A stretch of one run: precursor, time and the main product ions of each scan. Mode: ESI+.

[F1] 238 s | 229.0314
strong (>30%): 84.9594 152.9217
medium (5-30%): 56.9633 86.0960 92.9984 110.9042 110.9746 120.0854 136.9278 152.8707 164.9613 172.9349 195.9878 211.0060

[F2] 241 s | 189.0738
strong (>30%): 53.0002 83.0104 84.9597 112.0483
medium (5-30%): 84.9945 97.0246 101.0162 120.9529 137.9193 142.0585 152.9782 170.9890 173.9974 189.0733

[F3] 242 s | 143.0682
strong (>30%): 74.9984 83.0066 84.9618
medium (5-30%): 89.0175 92.9006 94.9851 98.9865 107.0843 110.9777 118.9196 122.9501 124.9934 136.9335
weak (<5%): 135.1397

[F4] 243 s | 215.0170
strong (>30%): 136.9313
medium (5-30%): 76.9267 84.9597 116.0720 140.9168 151.0042 152.9211 165.9771 169.0183 170.9223 178.9788 182.9567 196.8963 196.9879

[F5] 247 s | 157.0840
strong (>30%): 92.8992 100.9543 111.0439 120.9521 124.9243
medium (5-30%): 92.9117 138.9256

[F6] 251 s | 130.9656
strong (>30%): 84.9597 130.9655
weak (<5%): 103.0563

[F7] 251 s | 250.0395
strong (>30%): 67.9808 97.0267 158.0270 160.0439 186.0248 204.0329
medium (5-30%): 60.0794 84.9581 169.9111 189.8978 195.8792 205.0394 231.9178 232.0905

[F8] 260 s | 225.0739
strong (>30%): 56.9649 84.9596 86.9533 88.9498 150.9181 156.9580 160.9400 163.0894 178.9459 188.9129 192.9393 206.8651 208.8635 225.0723

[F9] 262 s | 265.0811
strong (>30%): 265.0802
medium (5-30%): 136.9333 205.0045 214.9136 232.8292 246.9405
weak (<5%): 126.9454 156.9309 169.0108 228.8844 232.9166 246.8531 246.9054 249.8416

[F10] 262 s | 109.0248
strong (>30%): 76.9279 109.0239
medium (5-30%): 79.0125 84.9594 87.9354 90.9802 95.0084 99.9686
weak (<5%): 70.0077 74.9317 80.9613 90.9552

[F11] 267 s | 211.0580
strong (>30%): 80.9469 84.9594 150.9132 155.0058 164.9743 174.8786 192.9413
medium (5-30%): 55.0140 115.9524 120.9522 120.9936 134.9051 145.0168 178.9558

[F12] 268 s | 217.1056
strong (>30%): 217.1042
medium (5-30%): 97.0979 116.9650 118.9216 124.9944 138.9311 152.9801 154.9437 166.9592 168.9671 180.8813 180.9700 184.8337 198.9285

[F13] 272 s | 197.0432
strong (>30%): 84.9595 136.9273 146.9576 153.8737 164.9688
medium (5-30%): 80.9495 88.9485 100.9887 148.9671 150.9946 151.9062 153.0253 164.9458 178.9278

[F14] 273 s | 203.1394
strong (>30%): 152.9795 166.9966
medium (5-30%): 74.9294 84.9583 86.0960 100.9902 122.9694 130.9233 134.9414 136.9849 138.9612 151.9263 157.0506 185.0059

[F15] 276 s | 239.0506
strong (>30%): 118.9851 143.0409 179.0188
medium (5-30%): 53.9359 83.0103 84.9583 109.0250 136.9272 160.9392 174.9296 192.9271 192.9695 202.9487 220.9273

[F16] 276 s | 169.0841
strong (>30%): 118.9209 136.9313
medium (5-30%): 68.9832 88.9966 106.9460 118.9589 119.0091 134.9420 141.0284
weak (<5%): 90.9456 95.0087 122.9432 132.9937 140.9518

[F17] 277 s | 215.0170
strong (>30%): 182.9400 215.0176
medium (5-30%): 136.9309 140.9155 155.1052 164.9145 170.9290 182.8720 196.8916 196.9868 200.9417
weak (<5%): 182.9927 183.9375 197.1192

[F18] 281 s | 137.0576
strong (>30%): 118.9215
medium (5-30%): 56.9617 74.9291 88.9984 102.9253 104.9943 119.0122
weak (<5%): 106.9745

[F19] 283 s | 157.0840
strong (>30%): 77.0063 92.9029 93.9024 97.0130 106.9546 112.9877 121.0037 129.9305
medium (5-30%): 60.9506 92.9484 92.9755 139.0327

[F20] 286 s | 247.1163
strong (>30%): 215.0899 247.1175
medium (5-30%): 84.9591 98.9740 129.0404 136.9274 151.0034 169.0184 178.9085 178.9748 183.9659 196.8566 211.0037
weak (<5%): 180.9877

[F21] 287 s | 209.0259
strong (>30%): 56.9644 96.9960 112.9922 115.0071 171.0325 173.0495
medium (5-30%): 90.9947 97.0604 103.0378 130.9050 133.0030 165.0953 172.9350 190.9497

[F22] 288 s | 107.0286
strong (>30%): 59.0076 74.9310 75.0014
medium (5-30%): 56.9654 78.9978 89.0147 93.0131
weak (<5%): 70.9808 75.0334 77.0181 88.9527 97.9574

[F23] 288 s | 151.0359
strong (>30%): 77.0062 88.9975 100.9323 103.0140 119.0081 123.9647 133.0265
medium (5-30%): 73.0039 74.9290 75.0003 84.9616 88.9545 94.9978 121.0116

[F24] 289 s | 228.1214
strong (>30%): 228.1191
medium (5-30%): 59.0487 94.0682 155.1269 170.1183 170.9042 172.9268 173.0422 177.9880 192.9515 195.9263 210.1422 210.9567 225.8698

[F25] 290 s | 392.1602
strong (>30%): 258.0658 392.1589
medium (5-30%): 226.1034 242.9656 268.8653 292.9385 294.9338 300.8778 324.8702 344.1443 356.8197 357.0041
weak (<5%): 302.9913 336.8553

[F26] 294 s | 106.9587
strong (>30%): 74.9307 75.0014 77.0187 88.9528 106.9576
medium (5-30%): 78.9964 89.0156 97.9597 105.0128

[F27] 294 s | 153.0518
strong (>30%): 60.9597 84.9591 88.9530 92.9478 95.0074 105.0103 120.9547 121.0159 122.9701 153.0509
medium (5-30%): 72.9836 104.9564 135.0195 136.9346

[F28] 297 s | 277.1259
strong (>30%): 124.9901 145.0186 259.1165 277.1266
medium (5-30%): 84.9592 100.9895 129.9717 187.9794 204.9464 213.0681 226.9053 230.9783 231.0519 245.0988

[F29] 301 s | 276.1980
strong (>30%): 276.1993
medium (5-30%): 253.0422 258.9550 258.9938
weak (<5%): 145.0191 157.0822 214.9182 230.9375 230.9810 241.8536 257.9090 258.1885 258.8571 258.8909

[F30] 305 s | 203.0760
strong (>30%): 99.0295 122.9695 145.0337 152.9796 155.0540 157.0713 203.0762
medium (5-30%): 81.0191 83.0335 127.0234 136.9869 139.0594 166.9969 170.9892

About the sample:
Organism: Mus musculus
Acquired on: 6545 Q-TOF LC/MS
Preparation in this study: BALF extracted with chloroform-methanol-water (1:3:1); Agilent 6545 Q-TOF, Poroshell 120 SB-C18 reversed-phase column, positive ESI mode, MS1 threshold 1E4, MS2 1E3.
Extract: chloroform-methanol-water (1:3:1)
Treatment: no ARDS, untreated
Latitude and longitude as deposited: 40.00 N, 83.02 W
Material: bronchoalveolar lavage fluid
Health: healthy
Title: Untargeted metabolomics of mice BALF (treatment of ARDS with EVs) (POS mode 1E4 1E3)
